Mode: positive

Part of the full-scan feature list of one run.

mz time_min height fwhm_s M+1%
182.987 8.67 4.2e1 15 -
115.973 8.67 1.6e1 4 -
156.996 8.67 7.3e0 8 -
129.949 8.67 6.1e0 6 -
111.526 8.68 1.7e1 3 -
145.962 8.68 6.1e0 4 -
110.525 8.74 8.1e0 6 -
110.019 8.74 2.7e1 10 -
142.966 8.74 1.0e1 4 -
101.510 8.74 6.4e0 13 -
182.991 8.77 2.9e1 7 -
182.984 8.79 4.4e1 6 -
536.343 8.79 7.1e0 6 -
184.984 8.80 1.5e1 3 -
112.967 8.81 1.5e1 4 -
128.954 8.82 4.3e1 6 -
113.027 8.82 6.1e0 4 -
159.968 8.83 1.9e1 7 -
155.006 8.84 3.7e1 5 -
169.981 8.84 1.7e1 6 -
102.016 8.84 6.1e0 3 -
186.970 8.85 3.8e1 2 -
111.522 8.85 1.5e1 16 -
115.966 8.85 1.9e1 8 -
184.987 8.87 1.3e1 5 -
107.074 8.87 5.1e0 3 -
130.968 8.88 4.4e1 4 -
182.991 8.88 3.7e1 3 -
143.967 8.89 1.7e1 11 -
536.324 8.90 1.0e1 3 -
110.524 8.90 6.8e0 6 -
313.903 8.91 6.1e0 4 -
182.986 8.93 3.2e1 4 -
156.994 8.93 1.1e1 10 -
243.888 8.93 8.1e0 5 -
101.507 8.95 7.1e0 3 -
171.157 8.95 7.1e0 4 -
153.984 8.95 6.1e0 5 -
155.000 8.96 3.5e1 12 -
185.983 8.96 1.5e1 9 -
140.996 8.96 1.0e1 9 -
130.016 8.96 7.1e0 5 -
117.969 8.98 6.1e0 7 -
425.141 8.99 1.6e1 5 -
111.986 8.99 1.3e1 5 -
171.997 8.99 1.3e1 7 -
149.029 8.99 6.1e0 4 -
115.971 9.00 2.4e1 9 -
101.074 9.00 1.2e1 4 -
139.026 9.00 5.6e0 4 -
389.198 9.01 3.1e1 6 -
169.980 9.01 1.9e1 10 -
267.130 9.01 3.6e1 4 -
143.965 9.01 1.9e1 6 -
796.354 9.01 1.1e1 4 -
106.083 9.01 7.0e0 4 -
130.971 9.02 4.4e1 19 -
282.917 9.02 6.1e0 4 -
121.070 9.03 4.2e1 7 -
155.003 9.03 3.4e1 5 -
790.387 9.03 1.9e1 5 -
369.182 9.03 1.5e1 6 -
139.990 9.04 2.2e1 11 -
112.965 9.05 1.1e1 4 -
156.004 9.05 8.1e0 6 -
102.034 9.05 7.1e0 5 -
113.021 9.05 6.1e0 4 -
115.967 9.06 2.1e1 6 -
487.267 9.07 8.1e0 4 -
186.965 9.08 3.3e1 11 -
184.986 9.08 1.7e1 14 -
102.030 9.09 9.8e0 3 -
223.990 9.10 6.1e0 4 -
141.001 9.11 1.0e1 6 -
127.971 9.11 8.1e0 6 -
102.095 9.12 2.2e1 13 -
111.986 9.12 1.8e1 6 -
145.933 9.12 1.1e1 5 -
426.150 9.12 6.1e0 4 -
110.021 9.12 3.6e1 104 -
185.984 9.12 1.5e1 3 -
487.109 9.12 1.4e1 3 -
165.991 9.12 9.5e0 3 -
149.958 9.12 9.3e0 7 -
112.960 9.12 7.1e0 3 -
433.242 9.14 2.9e1 3 -
153.981 9.14 7.5e0 6 -
186.961 9.15 3.0e1 10 -
420.246 9.15 9.1e0 4 -
137.972 9.16 6.1e0 3 -
110.523 9.16 5.1e0 8 -
474.255 9.17 4.2e1 4 -
404.213 9.17 3.5e1 8 -
186.965 9.17 3.5e1 7 -
155.985 9.17 8.1e0 3 -
182.988 9.18 3.4e1 7 -
115.969 9.18 2.2e1 3 -
111.523 9.18 1.8e1 12 -
154.999 9.18 3.2e1 7 -
149.030 9.18 9.1e0 3 -
